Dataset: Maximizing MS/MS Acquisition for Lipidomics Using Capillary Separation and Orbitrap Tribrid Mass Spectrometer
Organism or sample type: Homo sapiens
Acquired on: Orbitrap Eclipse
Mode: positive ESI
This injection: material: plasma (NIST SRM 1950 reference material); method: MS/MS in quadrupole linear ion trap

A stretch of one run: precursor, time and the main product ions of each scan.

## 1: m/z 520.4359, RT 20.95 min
85.102 (3), 86.116 (5), 88.062 (3), 104.085 (60), 159.039 (3), 184.123 (100), 337.187 (3), 383.234 (4), 502.384 (15)

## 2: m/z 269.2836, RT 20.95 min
57.002 (15), 69.030 (15), 71.084 (5), 81.029 (7), 83.070 (9), 85.099 (5), 95.128 (7), 96.989 (7), 99.076 (100), 213.136 (5)

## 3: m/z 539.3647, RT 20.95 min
301.073 (3), 301.905 (2), 371.196 (2), 427.236 (21), 441.265 (2), 483.330 (100), 497.260 (2), 539.362 (49)

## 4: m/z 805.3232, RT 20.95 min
81.037 (9), 95.058 (14), 109.110 (14), 184.131 (100), 310.317 (14), 311.298 (12), 489.992 (20), 534.004 (12), 623.486 (12), 770.468 (8)

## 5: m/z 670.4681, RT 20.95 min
81.020 (12), 95.103 (9), 119.102 (100), 133.054 (40), 133.985 (17), 184.047 (18), 354.848 (9), 355.196 (8), 385.457 (9), 487.262 (8)

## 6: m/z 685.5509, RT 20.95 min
73.108 (3), 184.081 (18), 225.056 (6), 354.998 (6), 356.098 (7), 358.985 (6), 360.022 (7), 430.004 (5), 496.374 (3), 570.624 (100)

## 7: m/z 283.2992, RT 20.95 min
54.960 (10), 88.057 (37), 142.115 (100)

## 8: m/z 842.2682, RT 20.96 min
184.047 (100), 185.086 (11), 293.239 (45), 498.653 (10), 555.879 (12), 584.860 (26), 589.985 (10), 643.184 (25), 738.093 (8), 826.172 (17)

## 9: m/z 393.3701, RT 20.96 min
56.987 (39), 71.063 (27), 83.073 (17), 95.100 (18), 97.073 (20), 148.964 (100), 149.993 (83), 150.947 (64), 337.115 (16), 375.308 (17)

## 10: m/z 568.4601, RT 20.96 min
81.103 (2), 123.056 (16), 184.114 (3), 311.334 (12), 328.333 (3), 368.391 (100), 394.328 (3)

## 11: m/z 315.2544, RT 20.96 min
54.949 (47), 56.964 (44), 71.060 (35), 81.108 (45), 91.103 (32), 121.078 (58), 139.064 (100), 149.001 (29), 203.095 (93), 226.132 (55)

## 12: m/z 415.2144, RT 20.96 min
56.985 (5), 119.107 (100), 135.095 (5), 151.013 (87), 165.081 (5), 176.984 (33), 191.144 (26), 205.071 (20), 303.134 (5), 359.137 (17)

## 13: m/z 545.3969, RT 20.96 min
98.988 (35), 104.047 (49), 184.116 (96), 229.022 (35), 429.391 (39), 470.380 (67), 471.332 (28), 472.271 (100), 527.403 (52), 528.366 (61)

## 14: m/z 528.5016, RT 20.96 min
104.122 (2), 184.132 (3), 415.294 (6), 416.258 (17), 471.388 (13), 472.371 (100)

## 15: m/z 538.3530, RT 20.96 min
84.987 (22), 104.083 (23), 166.989 (25), 222.986 (20), 282.934 (20), 299.033 (95), 300.086 (27), 300.983 (100), 417.018 (49), 520.485 (21)

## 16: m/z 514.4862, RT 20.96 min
88.103 (29), 100.080 (5), 171.977 (8), 356.871 (10), 384.818 (13), 401.161 (12), 402.226 (34), 457.146 (8), 458.342 (100), 458.944 (6)

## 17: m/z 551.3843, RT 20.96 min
104.064 (41), 221.073 (60), 222.033 (52), 225.009 (44), 225.994 (35), 239.002 (100), 240.039 (65), 300.035 (36), 492.360 (67), 495.324 (52)

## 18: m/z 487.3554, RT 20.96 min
62.005 (8), 132.998 (9), 165.028 (10), 203.072 (17), 315.189 (8), 319.139 (17), 346.257 (90), 375.196 (90), 431.304 (100), 469.370 (18)

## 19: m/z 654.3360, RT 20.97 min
104.052 (6), 119.028 (10), 120.008 (5), 123.140 (8), 184.052 (7), 312.356 (7), 337.353 (7), 525.220 (23), 581.278 (100), 637.313 (59)

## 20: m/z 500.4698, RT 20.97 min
74.024 (47), 102.093 (5), 139.027 (8), 187.035 (100), 203.027 (6), 205.074 (5), 388.230 (13), 443.319 (11), 444.270 (59), 444.957 (5)

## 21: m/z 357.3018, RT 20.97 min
57.038 (77), 71.025 (52), 73.018 (74), 80.986 (43), 83.084 (44), 91.057 (75), 115.006 (46), 121.095 (49), 287.087 (100), 339.250 (50)

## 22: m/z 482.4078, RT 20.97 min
89.050 (36), 104.140 (100), 111.146 (22), 142.033 (23), 184.042 (40), 283.180 (50), 341.240 (28), 422.339 (71), 447.497 (61), 464.354 (23)

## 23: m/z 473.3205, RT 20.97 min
56.967 (3), 83.095 (2), 123.027 (6), 285.038 (3), 305.046 (6), 341.049 (4), 361.160 (86), 384.819 (3), 417.178 (100), 455.397 (6)

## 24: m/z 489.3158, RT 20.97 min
105.042 (36), 119.086 (10), 123.083 (23), 321.044 (21), 327.173 (19), 328.253 (41), 377.215 (100), 411.139 (27), 433.275 (81), 471.350 (16)

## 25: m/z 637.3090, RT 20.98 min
183.942 (9), 253.277 (8), 394.194 (8), 500.404 (6), 514.467 (9), 525.380 (7), 526.262 (29), 581.303 (8), 582.266 (100), 603.549 (9)

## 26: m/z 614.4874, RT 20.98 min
86.067 (9), 88.070 (11), 89.037 (9), 104.112 (35), 133.048 (8), 182.071 (5), 415.270 (6), 466.798 (4), 480.171 (4), 555.424 (100)

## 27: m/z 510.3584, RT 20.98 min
85.913 (13), 104.113 (100), 184.045 (100), 196.222 (49), 202.260 (11), 212.083 (13), 223.237 (11), 326.370 (13), 369.356 (13), 492.325 (47)

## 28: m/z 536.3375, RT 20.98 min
133.038 (28), 134.077 (11), 148.955 (14), 166.966 (14), 223.055 (10), 281.116 (15), 298.988 (100), 345.033 (7), 359.030 (15), 415.049 (32)

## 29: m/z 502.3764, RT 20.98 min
56.020 (14), 83.073 (18), 83.967 (13), 123.098 (22), 124.111 (14), 389.236 (34), 390.317 (100), 445.321 (10), 446.358 (63), 502.377 (40)

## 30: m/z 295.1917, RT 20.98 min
57.010 (20), 68.981 (13), 71.055 (9), 73.011 (24), 81.079 (7), 91.095 (21), 95.046 (11), 97.079 (12), 224.968 (100), 227.018 (17)

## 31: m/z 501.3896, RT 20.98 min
56.038 (13), 74.026 (8), 83.064 (17), 84.030 (10), 122.078 (7), 123.112 (36), 125.116 (10), 333.160 (12), 389.240 (100), 445.359 (62)

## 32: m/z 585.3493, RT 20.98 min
417.116 (15), 473.218 (100), 529.307 (35)

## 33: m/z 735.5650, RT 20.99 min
86.059 (2), 124.942 (3), 184.093 (100), 184.973 (14)

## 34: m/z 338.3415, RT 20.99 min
57.036 (90), 68.971 (46), 71.075 (69), 82.995 (49), 97.086 (52), 98.127 (46), 102.098 (40), 270.292 (48), 283.220 (100), 284.212 (91)

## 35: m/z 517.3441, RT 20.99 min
102.103 (2), 133.058 (2), 187.035 (11), 307.124 (18), 363.123 (100), 419.248 (44), 475.340 (8)

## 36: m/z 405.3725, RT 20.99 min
57.010 (100), 69.033 (8), 71.077 (84), 85.102 (49), 95.115 (12), 109.050 (9), 110.954 (38), 123.078 (8), 149.000 (27), 349.177 (9)

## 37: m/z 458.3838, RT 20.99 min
70.995 (17), 109.066 (20), 127.013 (100), 153.091 (20), 181.083 (32), 185.026 (17), 199.127 (18), 203.160 (52), 308.341 (41), 402.295 (41)

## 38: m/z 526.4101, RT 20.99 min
415.321 (18), 471.321 (100)

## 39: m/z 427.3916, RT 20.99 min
71.046 (15), 81.067 (5), 121.041 (13), 122.155 (6), 139.099 (29), 140.072 (13), 185.123 (21), 186.082 (12), 203.138 (100), 204.085 (63)

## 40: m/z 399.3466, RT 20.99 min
57.016 (100), 71.088 (84), 105.111 (79), 110.990 (75), 156.923 (57), 249.083 (74), 267.147 (67), 277.146 (63), 314.360 (61), 372.720 (54)

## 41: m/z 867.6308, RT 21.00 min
80.949 (11), 123.136 (20), 155.033 (8), 184.134 (32), 311.325 (30), 384.463 (24), 441.417 (10), 449.351 (100), 667.607 (74), 705.580 (8)

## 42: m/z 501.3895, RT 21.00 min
55.905 (35), 80.967 (16), 82.964 (54), 83.931 (41), 123.111 (100), 124.094 (47), 125.098 (26), 389.256 (26), 390.263 (71), 446.292 (49)

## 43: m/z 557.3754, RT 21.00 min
80.994 (5), 125.091 (7), 291.129 (13), 347.229 (100), 403.293 (54), 427.202 (5), 445.204 (7), 459.291 (9), 501.335 (10), 539.419 (5)

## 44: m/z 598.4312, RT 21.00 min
216.084 (4), 319.231 (3), 337.198 (3), 405.395 (27), 406.383 (100), 406.994 (3), 430.391 (5), 487.253 (11), 543.192 (8), 543.531 (9)

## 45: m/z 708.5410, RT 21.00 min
100.118 (16), 142.062 (100), 156.100 (44), 184.009 (63), 239.196 (10), 330.272 (17), 370.115 (50), 568.386 (14), 608.437 (53), 608.854 (8)

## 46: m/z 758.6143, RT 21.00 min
86.105 (4), 184.018 (100), 265.218 (5), 299.068 (2), 381.317 (71), 603.574 (20), 663.690 (2), 758.610 (6)

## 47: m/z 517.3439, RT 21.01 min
104.109 (13), 159.027 (100), 265.263 (9), 307.174 (6), 308.183 (5), 363.185 (21), 364.086 (39), 381.370 (92), 420.261 (16), 459.290 (20)

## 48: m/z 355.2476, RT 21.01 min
56.979 (23), 72.981 (67), 85.050 (9), 91.020 (61), 95.028 (10), 249.158 (17), 267.192 (11), 268.842 (11), 284.929 (100), 299.263 (11)

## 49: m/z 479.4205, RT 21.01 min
88.040 (13), 142.053 (100), 149.042 (6), 226.978 (6), 240.974 (6), 301.047 (5), 372.092 (7), 419.446 (6), 423.278 (14), 461.503 (10)

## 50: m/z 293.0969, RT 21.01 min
56.939 (20), 71.036 (13), 81.005 (12), 85.028 (16), 101.033 (77), 123.011 (100), 148.908 (85), 197.035 (11), 237.179 (15), 275.177 (13)

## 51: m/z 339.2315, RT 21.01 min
55.010 (50), 56.965 (100), 69.049 (94), 71.072 (55), 81.010 (54), 83.114 (99), 95.064 (62), 111.087 (46), 283.181 (98), 304.305 (50)

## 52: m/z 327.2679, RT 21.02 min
56.954 (45), 66.939 (13), 95.083 (16), 99.003 (100), 109.088 (12), 127.078 (18), 153.055 (15), 174.941 (18), 232.990 (23), 251.001 (15)

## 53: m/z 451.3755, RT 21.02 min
56.992 (8), 71.099 (7), 95.085 (6), 108.944 (9), 141.183 (7), 148.920 (8), 339.148 (17), 391.402 (94), 395.356 (100), 433.327 (11)

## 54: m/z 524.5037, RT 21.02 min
86.062 (5), 104.087 (72), 184.022 (100), 341.284 (4), 424.487 (7), 464.308 (2), 506.422 (15)

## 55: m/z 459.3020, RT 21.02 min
148.963 (21), 167.029 (20), 221.071 (21), 225.091 (33), 239.073 (27), 291.131 (38), 299.096 (31), 347.229 (100), 381.283 (9), 403.242 (28)

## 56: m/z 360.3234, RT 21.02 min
56.945 (35), 68.983 (37), 81.017 (42), 95.105 (31), 109.058 (47), 121.081 (22), 128.964 (34), 249.150 (91), 285.138 (21), 305.122 (100)

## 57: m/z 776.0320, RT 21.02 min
384.752 (49), 426.848 (44), 468.867 (64), 483.830 (26), 510.926 (100), 514.776 (48), 542.889 (44), 578.871 (58), 606.037 (38), 715.919 (24)

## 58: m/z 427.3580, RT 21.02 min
57.022 (9), 81.109 (4), 121.149 (12), 139.112 (30), 149.108 (3), 157.150 (3), 165.150 (3), 167.081 (3), 185.151 (30), 203.136 (100)

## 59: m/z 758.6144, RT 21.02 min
183.993 (100), 185.066 (14), 286.241 (3), 381.380 (50), 382.294 (56), 603.495 (4), 604.613 (23), 664.588 (3)

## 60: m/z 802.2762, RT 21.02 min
80.970 (5), 83.096 (6), 95.109 (8), 97.091 (9), 109.118 (4), 184.040 (61), 253.254 (100), 263.248 (7), 280.256 (6), 281.223 (17)

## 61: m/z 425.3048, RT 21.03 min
56.954 (100), 69.042 (10), 109.079 (8), 112.064 (11), 201.115 (9), 203.032 (15), 257.122 (36), 313.143 (71), 369.212 (29), 425.300 (77)

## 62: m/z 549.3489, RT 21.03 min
109.052 (2), 164.999 (3), 184.142 (2), 381.181 (14), 381.672 (2), 437.234 (100), 489.373 (4), 493.356 (58), 513.544 (3), 531.333 (7)

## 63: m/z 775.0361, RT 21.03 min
383.757 (46), 425.830 (80), 467.862 (80), 509.882 (100), 513.861 (67), 525.898 (35), 541.991 (29), 590.990 (33), 604.876 (53), 714.898 (42)

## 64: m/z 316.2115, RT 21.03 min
54.923 (33), 56.929 (56), 81.050 (32), 102.104 (57), 139.086 (27), 158.961 (26), 176.035 (28), 203.135 (37), 216.104 (100), 227.096 (25)

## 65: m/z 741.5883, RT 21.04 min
97.118 (3), 184.030 (15), 265.290 (5), 381.275 (100), 381.928 (3), 425.673 (3), 509.754 (5), 536.950 (4), 603.558 (29), 618.695 (3)

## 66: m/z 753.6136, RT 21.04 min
86.096 (8), 183.999 (100), 185.066 (11), 569.348 (2)

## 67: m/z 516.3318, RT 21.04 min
74.105 (9), 85.070 (13), 102.037 (100), 119.087 (32), 348.213 (10), 403.256 (13), 404.220 (69), 459.290 (9), 460.290 (44), 499.459 (12)

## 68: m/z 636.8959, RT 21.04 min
356.754 (26), 358.722 (28), 400.893 (35), 470.838 (49), 484.739 (39), 512.844 (83), 525.114 (31), 527.905 (26), 555.049 (29), 581.247 (100)

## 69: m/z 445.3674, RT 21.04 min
56.965 (27), 71.061 (30), 83.092 (19), 139.047 (55), 149.075 (32), 165.075 (23), 185.076 (29), 203.073 (100), 204.065 (58), 358.954 (68)

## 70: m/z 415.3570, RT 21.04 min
119.086 (100), 120.082 (60), 151.039 (96), 152.020 (49), 177.025 (37), 178.039 (22), 191.071 (26), 192.097 (22), 205.132 (21), 206.131 (16)

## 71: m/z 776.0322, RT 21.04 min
239.288 (84), 427.826 (32), 468.933 (41), 470.121 (29), 511.968 (100), 515.788 (57), 543.967 (54), 579.862 (33), 607.186 (31), 717.025 (54)

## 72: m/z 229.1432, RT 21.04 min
54.994 (11), 56.984 (7), 69.082 (18), 88.091 (10), 95.092 (5), 100.045 (100), 108.048 (19), 114.072 (12), 114.994 (11), 150.935 (9)

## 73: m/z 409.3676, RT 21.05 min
57.014 (62), 81.027 (83), 95.109 (100), 121.152 (68), 135.108 (56), 149.052 (68), 219.144 (60), 229.085 (91), 271.056 (92), 353.299 (56)

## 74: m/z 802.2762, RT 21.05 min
83.109 (6), 95.059 (13), 184.038 (100), 185.046 (6), 253.263 (39), 254.237 (56), 263.216 (11), 281.198 (9), 282.201 (8), 413.430 (8)

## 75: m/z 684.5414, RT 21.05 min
109.137 (22), 173.065 (6), 221.051 (7), 239.114 (10), 355.113 (22), 359.050 (30), 383.239 (81), 429.121 (27), 495.484 (100), 569.408 (6)

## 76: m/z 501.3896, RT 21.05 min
55.992 (4), 83.033 (6), 123.145 (8), 124.062 (5), 125.109 (6), 363.231 (7), 391.196 (16), 419.312 (19), 447.299 (100), 485.406 (8)

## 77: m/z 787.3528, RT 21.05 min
86.098 (3), 184.036 (55), 185.120 (8), 314.385 (100), 770.350 (23)

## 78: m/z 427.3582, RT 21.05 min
71.099 (15), 81.075 (5), 121.081 (12), 122.071 (7), 139.079 (30), 140.109 (16), 185.159 (20), 186.100 (12), 203.162 (100), 204.087 (69)

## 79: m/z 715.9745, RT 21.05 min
220.174 (50), 384.741 (65), 426.727 (49), 441.845 (31), 468.886 (67), 483.925 (33), 510.882 (100), 514.783 (33), 578.803 (56), 606.081 (52)

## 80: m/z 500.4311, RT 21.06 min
74.035 (83), 102.089 (7), 186.964 (17), 203.080 (9), 314.323 (11), 387.207 (7), 388.191 (23), 443.342 (18), 444.273 (100), 444.743 (6)

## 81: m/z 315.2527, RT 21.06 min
56.951 (29), 71.035 (18), 81.104 (16), 102.066 (35), 122.961 (20), 139.096 (19), 140.127 (21), 175.973 (24), 204.034 (20), 216.149 (100)

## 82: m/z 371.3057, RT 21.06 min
71.045 (22), 73.002 (31), 91.035 (27), 101.100 (46), 111.013 (77), 129.004 (100), 133.091 (30), 147.031 (43), 285.049 (43), 355.071 (20)

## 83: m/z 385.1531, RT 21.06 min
56.976 (14), 84.983 (15), 113.125 (19), 148.992 (14), 223.141 (14), 225.114 (21), 226.981 (38), 274.906 (20), 275.244 (14), 331.134 (100)

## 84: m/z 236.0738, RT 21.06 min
55.955 (10), 56.970 (30), 77.083 (10), 95.041 (48), 104.067 (13), 105.011 (9), 140.958 (48), 179.071 (10), 180.094 (22), 219.025 (100)

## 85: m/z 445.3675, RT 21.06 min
69.090 (34), 71.083 (37), 99.054 (69), 139.143 (61), 140.071 (31), 203.031 (96), 204.092 (100), 205.069 (57), 358.933 (36), 359.978 (79)

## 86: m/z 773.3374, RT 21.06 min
184.033 (21), 221.119 (5), 224.991 (4), 239.030 (10), 314.387 (30), 316.292 (6), 317.326 (4), 489.897 (8), 738.270 (4), 756.331 (100)

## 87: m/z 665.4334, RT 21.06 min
184.092 (4), 439.179 (6), 479.252 (20), 495.355 (5), 497.331 (40), 535.340 (49), 553.285 (31), 591.446 (100), 609.411 (19), 647.463 (92)

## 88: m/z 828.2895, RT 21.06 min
184.102 (13), 194.105 (4), 569.957 (4), 571.052 (8), 584.006 (8), 627.151 (5), 628.044 (5), 656.159 (64), 657.109 (100), 811.345 (6)

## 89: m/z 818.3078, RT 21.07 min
95.121 (18), 183.989 (31), 245.203 (19), 253.298 (35), 263.288 (100), 281.182 (17), 295.356 (34), 490.253 (11), 636.539 (12), 784.315 (30)

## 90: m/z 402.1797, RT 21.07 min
99.029 (95), 171.074 (42), 222.135 (62), 225.036 (100), 225.987 (99), 239.046 (54), 240.073 (81), 291.116 (79), 296.054 (100), 347.077 (79)

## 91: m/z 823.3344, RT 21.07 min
83.086 (18), 95.066 (100), 109.083 (12), 143.997 (10), 155.943 (43), 173.969 (11), 184.081 (27), 490.108 (55), 534.029 (16), 604.252 (12)

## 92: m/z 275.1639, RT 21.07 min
95.072 (28), 105.041 (100), 109.074 (30), 110.937 (21), 123.110 (54), 135.094 (18), 149.003 (20), 197.028 (54), 201.015 (19), 257.172 (49)

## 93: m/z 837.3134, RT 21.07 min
80.999 (28), 95.120 (62), 111.140 (33), 126.110 (33), 184.148 (81), 269.139 (100), 301.092 (26), 354.414 (26), 489.835 (65), 654.640 (30)

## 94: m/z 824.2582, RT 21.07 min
95.100 (31), 96.049 (20), 184.042 (100), 184.919 (18), 343.189 (11), 493.100 (13), 525.456 (12), 605.078 (11), 642.582 (30), 734.139 (12)

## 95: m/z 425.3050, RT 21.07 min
56.951 (26), 101.020 (9), 123.065 (9), 229.025 (100), 258.125 (8), 270.984 (85), 314.159 (21), 326.090 (9), 349.074 (18), 370.137 (15)

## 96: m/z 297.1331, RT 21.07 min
54.987 (25), 56.971 (38), 69.034 (30), 72.969 (29), 81.037 (23), 83.039 (25), 91.088 (23), 97.019 (25), 225.140 (39), 227.009 (100)

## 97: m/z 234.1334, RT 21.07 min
54.955 (13), 56.988 (9), 89.081 (8), 101.028 (11), 111.055 (32), 128.986 (35), 155.014 (74), 173.006 (84), 199.052 (10), 217.108 (100)

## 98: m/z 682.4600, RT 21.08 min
479.167 (6), 495.290 (4), 497.321 (16), 535.280 (27), 553.347 (22), 591.444 (68), 609.435 (30), 647.515 (100), 665.416 (21), 682.450 (15)

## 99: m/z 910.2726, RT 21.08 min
184.072 (100), 248.284 (55), 358.982 (51), 430.333 (55), 431.444 (67), 503.072 (67), 580.217 (59), 634.057 (55), 660.693 (91), 868.071 (60)

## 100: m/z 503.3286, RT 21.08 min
121.069 (2), 299.140 (4), 363.294 (2), 391.294 (12), 419.305 (21), 447.300 (100), 447.962 (2)
